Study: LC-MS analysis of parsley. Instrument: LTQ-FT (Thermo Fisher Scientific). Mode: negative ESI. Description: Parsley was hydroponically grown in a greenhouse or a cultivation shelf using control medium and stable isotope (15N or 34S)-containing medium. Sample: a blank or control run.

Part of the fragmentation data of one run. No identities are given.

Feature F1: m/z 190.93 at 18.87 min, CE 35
top, > 60 %: m/z 146.90

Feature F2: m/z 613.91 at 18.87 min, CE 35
mid, 5–25 %: m/z 467.94; 514.74; 337.36; 604.15
high, 25–60 %: m/z 569.32; 595.45
top, > 60 %: m/z 568.16

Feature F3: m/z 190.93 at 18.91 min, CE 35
top, > 60 %: m/z 146.95

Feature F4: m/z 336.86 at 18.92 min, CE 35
mid, 5–25 %: m/z 262.84; 319.01; 146.94; 290.98
top, > 60 %: m/z 292.82; 190.92

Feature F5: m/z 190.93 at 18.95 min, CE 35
top, > 60 %: m/z 146.80

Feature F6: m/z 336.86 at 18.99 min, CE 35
mid, 5–25 %: m/z 302.57; 275.89; 267.13; 263.00; 244.96; 319.11; 170.04
high, 25–60 %: m/z 190.77; 265.25; 301.03
top, > 60 %: m/z 293.11; 290.88

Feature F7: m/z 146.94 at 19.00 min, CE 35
low, ≤ 5 %: m/z 119.08
top, > 60 %: m/z 102.95

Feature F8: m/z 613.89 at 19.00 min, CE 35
mid, 5–25 %: m/z 429.03; 526.57; 417.68; 590.73
high, 25–60 %: m/z 604.26; 520.57; 541.00; 345.23
top, > 60 %: m/z 595.68

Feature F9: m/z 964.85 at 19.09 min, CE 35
top, > 60 %: m/z 947.07

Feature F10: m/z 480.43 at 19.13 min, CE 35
mid, 5–25 %: m/z 347.56; 355.20; 307.90
top, > 60 %: m/z 436.12; 480.34; 434.55

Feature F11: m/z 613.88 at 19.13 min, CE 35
mid, 5–25 %: m/z 572.88; 585.64; 507.81; 590.16
high, 25–60 %: m/z 542.25; 594.91
top, > 60 %: m/z 604.82

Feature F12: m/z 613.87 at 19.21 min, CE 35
mid, 5–25 %: m/z 599.65; 523.76; 569.73
high, 25–60 %: m/z 604.29; 326.10; 558.66
top, > 60 %: m/z 595.61; 570.69

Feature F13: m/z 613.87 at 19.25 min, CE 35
top, > 60 %: m/z 546.04; 464.73; 544.69; 465.60

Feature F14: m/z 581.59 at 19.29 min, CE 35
mid, 5–25 %: m/z 496.94; 493.06
high, 25–60 %: m/z 545.95; 525.64; 573.33
top, > 60 %: m/z 549.66; 516.98; 536.10

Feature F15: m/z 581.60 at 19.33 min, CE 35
high, 25–60 %: m/z 581.90
top, > 60 %: m/z 522.99; 491.76

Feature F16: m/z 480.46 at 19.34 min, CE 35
mid, 5–25 %: m/z 408.98; 443.90
high, 25–60 %: m/z 439.93; 462.53; 471.32; 437.15; 376.34; 223.66
top, > 60 %: m/z 392.12; 436.15; 434.88; 425.02

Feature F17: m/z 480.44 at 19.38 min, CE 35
mid, 5–25 %: m/z 448.96; 347.70; 471.90; 431.43; 418.98
high, 25–60 %: m/z 444.88; 390.62; 420.19; 436.90; 461.35; 280.86
top, > 60 %: m/z 446.99; 462.17; 347.01

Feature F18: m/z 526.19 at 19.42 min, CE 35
mid, 5–25 %: m/z 482.05; 502.86; 473.08; 452.72
high, 25–60 %: m/z 525.80; 467.59; 479.96; 414.84; 499.85; 482.73
top, > 60 %: m/z 507.71; 437.87

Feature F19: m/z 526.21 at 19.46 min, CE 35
mid, 5–25 %: m/z 516.80; 503.35; 481.67; 495.24; 480.96; 381.99; 511.03; 462.96
top, > 60 %: m/z 479.99; 507.77

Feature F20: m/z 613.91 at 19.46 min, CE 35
high, 25–60 %: m/z 572.08; 479.31; 441.83
top, > 60 %: m/z 591.92; 595.78

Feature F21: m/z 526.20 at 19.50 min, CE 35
mid, 5–25 %: m/z 507.74; 492.85
high, 25–60 %: m/z 485.70; 438.39
top, > 60 %: m/z 516.85

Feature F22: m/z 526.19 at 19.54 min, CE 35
low, ≤ 5 %: m/z 483.07
mid, 5–25 %: m/z 463.40; 480.31; 479.49; 459.02; 349.65; 525.87
high, 25–60 %: m/z 468.54
top, > 60 %: m/z 508.05

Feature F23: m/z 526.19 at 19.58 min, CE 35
mid, 5–25 %: m/z 510.95; 503.27
high, 25–60 %: m/z 507.77; 254.69; 481.75; 523.90; 446.76
top, > 60 %: m/z 480.08; 517.05; 437.93

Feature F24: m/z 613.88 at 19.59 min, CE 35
high, 25–60 %: m/z 581.98
top, > 60 %: m/z 596.26; 568.07

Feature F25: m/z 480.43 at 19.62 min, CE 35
mid, 5–25 %: m/z 444.36; 413.13; 435.06; 466.01; 329.22
high, 25–60 %: m/z 462.55; 471.85; 418.52; 393.22
top, > 60 %: m/z 472.93; 461.72; 390.00

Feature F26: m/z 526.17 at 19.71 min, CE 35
high, 25–60 %: m/z 379.88; 516.68; 507.04
top, > 60 %: m/z 507.77; 405.71; 393.79; 482.67; 508.84; 410.55

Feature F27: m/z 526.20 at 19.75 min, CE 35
mid, 5–25 %: m/z 508.81
high, 25–60 %: m/z 472.61; 457.95; 479.92; 451.90; 508.05; 516.23; 482.80
top, > 60 %: m/z 437.49; 503.53

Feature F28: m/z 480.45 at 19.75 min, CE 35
mid, 5–25 %: m/z 462.12; 435.83; 389.87; 452.89; 392.97; 396.02; 345.94; 434.86; 446.81; 321.02; 445.12
high, 25–60 %: m/z 436.64
top, > 60 %: m/z 457.21

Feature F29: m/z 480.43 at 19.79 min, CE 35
mid, 5–25 %: m/z 169.07; 435.77; 389.85; 410.84; 436.86
high, 25–60 %: m/z 357.81; 419.23; 471.32; 406.00
top, > 60 %: m/z 461.71

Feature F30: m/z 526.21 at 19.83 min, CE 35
mid, 5–25 %: m/z 509.09; 465.02; 481.80
high, 25–60 %: m/z 479.78; 503.07
top, > 60 %: m/z 517.17; 494.35; 481.05

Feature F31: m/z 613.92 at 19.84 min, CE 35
mid, 5–25 %: m/z 606.94
high, 25–60 %: m/z 566.85; 507.74; 589.80
top, > 60 %: m/z 604.93; 595.57; 570.88

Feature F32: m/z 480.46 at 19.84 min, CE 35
mid, 5–25 %: m/z 434.09
high, 25–60 %: m/z 281.24; 480.75; 391.86
top, > 60 %: m/z 462.05; 470.96

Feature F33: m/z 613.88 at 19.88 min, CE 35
high, 25–60 %: m/z 546.18; 570.04; 573.72; 552.53
top, > 60 %: m/z 567.84; 523.98

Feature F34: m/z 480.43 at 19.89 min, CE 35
mid, 5–25 %: m/z 390.83
high, 25–60 %: m/z 348.83; 463.01; 471.31; 436.72; 376.81; 443.43; 389.85; 333.00; 421.75; 418.92
top, > 60 %: m/z 461.59; 433.87; 435.03

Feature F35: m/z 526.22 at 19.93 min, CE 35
mid, 5–25 %: m/z 434.09; 509.05; 507.81
high, 25–60 %: m/z 479.72; 518.70; 296.00
top, > 60 %: m/z 483.21

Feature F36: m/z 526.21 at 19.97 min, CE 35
mid, 5–25 %: m/z 480.39
high, 25–60 %: m/z 479.48; 508.69
top, > 60 %: m/z 502.43; 454.76; 281.89

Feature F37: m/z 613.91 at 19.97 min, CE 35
mid, 5–25 %: m/z 463.77
high, 25–60 %: m/z 523.61
top, > 60 %: m/z 595.69; 567.90

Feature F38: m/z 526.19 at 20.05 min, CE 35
mid, 5–25 %: m/z 436.72; 435.94; 457.31; 437.81
high, 25–60 %: m/z 507.64
top, > 60 %: m/z 508.55; 503.92

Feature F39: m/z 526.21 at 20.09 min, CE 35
mid, 5–25 %: m/z 482.68; 455.05; 435.96
high, 25–60 %: m/z 490.63; 437.76; 473.45
top, > 60 %: m/z 507.90; 516.73

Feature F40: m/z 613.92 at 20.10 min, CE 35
mid, 5–25 %: m/z 583.14; 613.65
high, 25–60 %: m/z 605.43; 567.55
top, > 60 %: m/z 595.42

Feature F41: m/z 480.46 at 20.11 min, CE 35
mid, 5–25 %: m/z 434.81; 375.02; 442.73; 388.02
high, 25–60 %: m/z 420.98; 392.86
top, > 60 %: m/z 461.72; 445.41; 389.74; 351.74

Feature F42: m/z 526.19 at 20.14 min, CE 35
mid, 5–25 %: m/z 391.82; 382.23; 508.85; 481.84; 502.69; 511.86; 505.70; 497.31
high, 25–60 %: m/z 503.84; 507.76
top, > 60 %: m/z 479.96; 394.86

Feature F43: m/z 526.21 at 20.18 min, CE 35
high, 25–60 %: m/z 503.34
top, > 60 %: m/z 479.66; 490.42

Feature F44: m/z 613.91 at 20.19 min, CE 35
mid, 5–25 %: m/z 604.99; 572.87; 592.44
high, 25–60 %: m/z 578.24
top, > 60 %: m/z 590.35

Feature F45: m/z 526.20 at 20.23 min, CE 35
mid, 5–25 %: m/z 524.70; 463.90; 502.78
high, 25–60 %: m/z 454.07; 508.82; 465.61
top, > 60 %: m/z 507.66

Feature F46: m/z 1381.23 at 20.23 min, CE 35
top, > 60 %: m/z 1317.91

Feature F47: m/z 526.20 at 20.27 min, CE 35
high, 25–60 %: m/z 517.47; 481.95; 497.96; 453.01; 509.01
top, > 60 %: m/z 459.90; 479.94; 507.59; 473.93

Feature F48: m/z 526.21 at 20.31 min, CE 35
high, 25–60 %: m/z 464.74; 497.80; 379.72; 437.61
top, > 60 %: m/z 469.88; 503.05; 507.83; 479.59; 509.18

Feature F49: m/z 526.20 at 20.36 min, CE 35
mid, 5–25 %: m/z 503.37; 457.72; 424.14
high, 25–60 %: m/z 496.35; 437.78; 366.04
top, > 60 %: m/z 481.18

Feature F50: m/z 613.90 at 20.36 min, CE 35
mid, 5–25 %: m/z 543.92; 568.16
high, 25–60 %: m/z 568.81; 524.22
top, > 60 %: m/z 558.10; 604.08

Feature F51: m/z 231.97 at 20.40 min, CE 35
low, ≤ 5 %: m/z 172.02; 158.98; 143.89; 160.02
top, > 60 %: m/z 187.92
